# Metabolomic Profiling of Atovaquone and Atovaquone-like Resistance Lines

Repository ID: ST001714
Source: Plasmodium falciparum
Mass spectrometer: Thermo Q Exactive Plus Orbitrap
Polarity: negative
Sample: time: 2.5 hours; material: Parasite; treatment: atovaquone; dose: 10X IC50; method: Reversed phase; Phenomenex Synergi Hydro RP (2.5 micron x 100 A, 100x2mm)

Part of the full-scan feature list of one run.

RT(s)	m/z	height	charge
628	261.038	6.7e6	1
628	483.185	4.8e6	1
628	259.023	2.4e6	1
628	248.033	1.6e6	1
628	339.040	1.5e6	1
628	117.056	1.1e6	1
629	317.058	1.5e7	1
629	158.025	1.5e6	1
630	130.944	2.1e6	1
630	115.921	2.1e6	1
631	160.936	1.2e6	-
631	217.003	1.5e7	1
631	234.976	3.2e6	1
632	299.006	1.9e6	1
632	202.988	1.6e6	1
632	374.993	6.9e5	1
647	117.019	2.2e7	1
647	199.023	1.2e6	1
656	372.142	1.5e6	1
661	215.185	1.6e6	1
664	346.056	5.9e6	1
666	122.025	7.6e5	1
667	214.181	1.2e7	-
670	296.185	1.1e6	1
685	245.034	1.3e6	-
685	233.103	8.7e5	1
685	172.098	6.7e5	-
693	488.237	1.7e6	1
697	121.030	2.1e6	1
698	169.048	4.1e6	1
698	197.080	8.0e5	1
699	261.073	1.0e6	1
700	246.171	1.1e6	-
700	346.126	7.3e5	1
704	247.057	7.2e5	1
707	274.961	5.0e6	-
707	373.061	3.6e6	1
708	175.036	2.6e8	1
708	132.030	5.3e7	1
708	158.009	2.6e6	1
708	133.034	2.2e6	-
708	353.084	1.1e6	-
708	275.089	1.1e6	1
708	352.077	7.4e5	-
709	351.080	5.2e7	1
709	176.033	1.2e6	-
709	114.020	1.1e6	1
709	157.025	8.5e5	-
709	175.012	7.6e5	1
713	332.147	7.6e5	1
717	257.039	1.9e6	-
717	273.004	7.1e5	-
718	246.171	1.1e6	-
718	116.929	1.0e6	-
720	261.073	7.2e5	-
723	169.048	3.2e6	1
723	158.119	8.7e5	1
724	218.140	5.2e6	1
725	247.057	3.1e6	1
729	133.014	8.7e7	1
729	115.004	1.3e7	1
729	275.022	3.0e6	1
729	289.018	1.3e6	1
729	274.025	7.3e5	-
730	215.017	1.6e6	1
732	138.056	3.0e6	1
734	147.030	1.3e6	1
735	145.051	1.3e6	1
739	528.268	3.3e6	1
741	172.098	1.3e6	-
745	141.017	9.9e6	1
745	217.003	3.8e6	-
745	200.166	1.4e6	-
745	187.061	1.4e6	1
745	245.034	9.5e5	-
745	223.020	7.7e5	1
745	127.001	6.7e5	-
753	233.103	9.9e5	1
754	261.073	1.1e7	1
755	275.089	1.9e6	1
756	188.056	1.7e6	1
756	231.062	2.0e6	1
756	245.078	1.5e6	1
761	117.056	9.1e5	-
763	145.087	4.2e6	1
765	145.014	1.1e7	1
765	166.996	9.2e5	-
766	218.067	1.4e6	1
767	112.986	1.3e6	1
767	232.046	1.2e6	1
767	245.078	9.3e5	1
769	611.145	3.8e7	1
769	305.069	1.1e7	2
769	306.067	9.6e5	1
769	917.221	7.0e5	2
771	613.141	2.8e6	1
771	633.127	1.3e6	-
773	259.130	4.1e6	1
774	554.124	1.1e6	1
775	129.019	1.4e6	1
776	145.051	1.0e6	1
776	275.089	7.7e5	1
777	258.207	7.6e5	1
777	214.181	7.5e6	1
778	338.067	2.1e6	1
780	354.062	1.4e6	1
782	191.093	3.3e6	1
782	161.082	1.1e6	1
783	190.054	1.3e6	1
784	228.197	2.7e6	1
784	382.101	9.2e5	1
787	169.048	2.6e6	-
787	245.034	8.1e5	-
790	143.071	1.0e6	1
790	402.011	6.7e5	1
793	115.004	3.2e6	1
793	191.020	1.0e6	-
793	231.015	7.8e5	1
793	197.007	6.7e5	1
794	246.062	5.7e6	1
796	275.017	5.9e6	1
798	131.071	1.5e6	1
798	230.176	1.0e6	-
798	443.125	6.8e5	1
802	604.070	1.9e6	1
802	399.010	1.2e6	1
803	565.048	1.6e7	1
804	184.986	1.5e7	1
804	370.979	2.9e6	1
804	368.999	1.7e6	1
804	284.911	1.1e6	1
805	338.989	1.1e7	1
806	606.074	7.2e6	1
807	297.134	1.1e6	1
807	290.968	8.3e5	1
807	357.156	8.3e5	1
808	232.046	4.6e6	1
809	742.069	1.0e7	1
810	168.991	1.1e6	1
811	320.978	9.0e5	1
811	201.077	8.9e5	1
812	298.070	1.1e7	1
812	246.062	1.8e7	1
813	440.133	8.5e5	1
814	115.040	1.2e6	1
814	663.086	9.4e5	1
815	402.995	1.6e6	1
816	442.017	2.3e6	1
819	264.942	4.0e6	1
819	166.975	3.3e6	1
819	194.927	8.5e6	-
819	196.923	7.5e5	-
820	173.082	5.2e6	1
820	216.909	1.1e6	-
820	304.079	8.0e5	1
822	154.966	9.4e5	-
823	111.082	9.4e5	1
824	171.066	6.9e5	1
826	214.181	1.0e7	1
827	155.071	7.6e6	1
827	175.097	7.3e6	1
828	161.082	1.3e6	1
829	158.119	7.1e5	-
830	227.090	9.3e5	1
830	303.083	1.6e6	1
832	276.988	1.2e7	1
832	704.019	6.7e5	1
833	145.087	3.1e7	1
833	426.022	2.4e7	1
833	853.053	8.9e5	1
833	448.004	7.0e5	-
835	143.035	8.7e6	1
835	422.088	2.1e6	1
840	305.045	5.1e6	1
849	286.239	6.8e6	1
850	341.039	8.4e5	-
850	129.056	7.0e5	1
851	111.082	1.1e6	1
851	127.077	8.3e5	1
853	172.098	8.0e5	1
858	305.045	8.5e6	1
859	320.062	7.0e6	1
859	302.052	8.0e5	1
862	121.030	2.0e6	1
862	171.066	1.0e6	1
862	297.134	6.3e6	1
862	343.140	7.9e5	1
863	333.111	1.6e6	1
864	357.156	1.2e7	1
864	208.134	1.4e6	1
864	129.056	8.3e5	1
866	131.071	7.0e5	1
869	159.103	1.7e8	1
869	319.213	1.2e7	1
869	241.106	4.6e6	1
869	341.195	3.9e6	1
869	327.199	2.0e6	1
869	205.105	1.3e6	1
869	203.110	1.3e6	-
870	157.087	5.6e6	-
870	165.019	3.2e6	1
872	457.245	3.7e6	1
874	155.072	4.4e6	1
874	305.197	1.8e6	1
874	327.179	7.2e5	1
874	286.239	3.9e6	1
874	443.229	1.2e6	1
875	227.090	1.4e6	1
877	145.087	3.7e7	1
878	144.067	2.6e6	1
878	187.098	9.8e5	1
880	345.276	1.0e6	1
880	111.082	8.1e5	1
880	388.271	7.9e5	-
880	173.082	3.8e6	1
882	610.113	1.9e6	1
882	304.553	7.6e5	2
883	288.182	3.9e6	1
887	175.097	6.4e6	1
888	457.245	2.8e6	1
888	443.229	1.2e6	1
888	360.130	6.7e5	1
889	357.156	7.9e7	1
889	297.134	2.7e7	1
889	333.111	5.9e6	1
889	343.140	4.1e6	1
889	385.187	2.2e6	1
889	123.618	6.9e5	-
889	439.159	6.7e5	1
890	171.066	1.1e7	1
891	127.076	1.3e6	1
893	481.977	3.7e6	1
893	156.103	1.7e6	1
893	187.098	1.2e6	1
893	465.982	8.6e5	1
893	579.027	1.1e6	1
895	170.082	6.6e6	1
897	530.911	2.4e7	1
897	162.982	8.7e5	-
897	362.920	8.1e5	-
897	166.975	4.0e6	-
897	552.893	1.6e6	1
898	264.952	2.0e8	1
898	185.082	1.5e6	1
898	159.066	8.7e5	1
899	286.934	4.4e6	-
899	116.929	1.3e6	-
900	130.944	1.9e6	-
900	115.921	1.7e6	-
900	133.014	7.6e5	1
902	297.134	1.4e7	1
902	244.155	4.4e6	1
902	333.111	4.1e6	1
904	744.084	1.1e6	1
904	388.945	1.6e6	1
904	345.133	7.0e5	1
905	400.945	7.8e5	-
905	482.962	1.4e7	1
905	521.983	4.7e6	1
905	246.941	1.8e6	1
905	360.130	8.4e5	1
906	771.948	1.8e6	1
906	402.995	9.0e5	1
908	154.124	9.5e5	1
908	335.099	7.7e5	1
909	505.988	9.3e7	1
909	426.023	3.0e6	1
910	252.491	1.2e6	-
912	480.982	1.8e6	1
912	184.098	6.8e5	1
913	157.087	1.3e6	-
915	246.171	7.5e5	1
916	242.140	9.7e5	1
916	145.087	4.9e6	1
916	288.182	3.7e6	1
916	527.970	2.0e6	1
916	274.166	1.5e6	1
916	174.113	1.3e6	1
916	200.129	8.2e5	1
916	199.098	7.0e5	1
918	186.114	1.3e6	1
919	228.160	1.3e6	1
919	214.181	2.7e6	1
919	489.994	2.1e6	1
920	198.114	1.1e6	1
923	187.098	1.9e6	1
927	286.239	1.0e7	1
929	272.114	9.8e5	1
931	256.228	8.4e5	1
934	357.156	4.2e6	1
934	297.134	4.1e6	1
947	388.271	7.3e5	1
949	319.213	4.6e6	1
949	341.195	7.2e5	1
962	286.239	2.2e6	1
962	357.313	1.5e6	1
966	634.322	1.4e6	1
978	318.154	8.3e5	1
979	445.700	1.0e6	2
979	892.407	8.1e5	1
994	286.239	2.7e6	1
994	406.279	1.1e6	1
997	300.254	2.3e7	1
997	317.244	1.9e6	1
997	459.381	8.8e5	1
1001	529.422	9.3e5	1
1002	288.182	8.0e6	1
1002	274.166	6.7e5	1
1005	359.292	7.6e5	1
1005	270.244	5.2e6	1
1007	284.223	1.6e6	1
1012	272.187	1.1e6	1
1017	425.266	6.8e5	1
1017	318.154	8.0e5	1
1017	294.133	7.4e5	1
1019	353.049	6.8e6	1
1021	399.323	1.8e6	1
1022	401.339	9.7e5	1
1028	275.026	2.3e7	1
1028	254.140	2.7e6	1
1028	353.281	1.3e6	1
1029	551.060	1.2e6	1
1034	274.203	1.6e6	1
1034	270.244	3.3e6	1
1041	253.156	1.3e6	1
1043	401.339	7.9e5	1
1043	441.334	7.9e5	1
1043	300.254	6.1e6	1
1043	308.148	2.9e6	-
1043	469.292	2.3e6	1
1043	436.319	1.1e6	1
1043	385.271	7.7e5	1
1045	417.156	9.1e5	1
1045	584.287	7.7e5	1
1045	527.407	7.3e5	1
1045	288.163	6.7e5	-
1045	453.297	4.4e7	1
1045	475.279	7.9e6	1
1045	455.312	1.3e6	1
1045	718.397	7.3e5	1
1049	332.170	2.2e6	-
1049	331.173	1.1e6	1
1049	507.344	7.6e5	1
1051	340.213	9.4e5	1
1057	282.208	2.2e6	1
1057	509.360	7.6e5	1
1058	342.229	9.7e5	1
1062	298.203	1.7e6	1
1062	343.260	1.3e6	1
1062	406.279	1.2e6	1
1062	353.281	1.0e6	1
1063	300.254	1.7e7	1
1064	266.176	8.5e5	1
1064	289.213	8.2e5	1
1065	284.259	3.7e7	1
1065	346.277	4.1e6	1
1065	366.263	1.1e6	1
1065	390.284	1.0e6	1
1065	345.281	9.6e5	-
1065	569.526	1.1e6	1
1070	428.313	1.0e6	1
1070	513.427	1.7e6	1
1071	288.181	7.7e6	1
1071	340.213	2.3e6	1
1073	455.312	2.5e6	1
1074	469.328	2.0e6	1
1074	450.298	9.4e5	1
1074	507.344	9.1e5	1
1074	308.148	1.9e6	-
1076	453.297	6.0e7	1
1076	475.279	8.6e6	1
1076	724.414	7.1e5	1
1076	467.312	6.8e5	1
1077	258.171	2.0e6	1
1078	443.314	1.1e6	1
1079	258.135	9.3e5	1
1079	468.308	7.1e5	1
1080	284.260	1.2e7	1
1080	332.170	1.8e6	1
1080	346.277	9.6e5	1
1080	264.197	6.7e5	1
1081	331.173	8.9e5	-
1084	274.203	1.9e6	1
1084	441.334	1.1e6	1
1085	302.197	7.4e5	1
1086	467.313	9.0e5	1
1087	270.171	2.3e6	1
1087	300.255	1.5e6	1
1088	451.319	8.9e5	1
1091	282.171	1.2e6	1
1093	311.198	3.1e6	1
1094	453.298	3.5e6	1
1094	437.303	1.7e6	1
1094	475.279	8.5e5	1
1095	268.192	9.9e5	1
1095	298.202	7.0e6	1
1096	470.324	7.4e5	1
1098	258.171	8.9e5	1
1098	367.297	1.1e6	1
1098	268.156	1.0e6	1
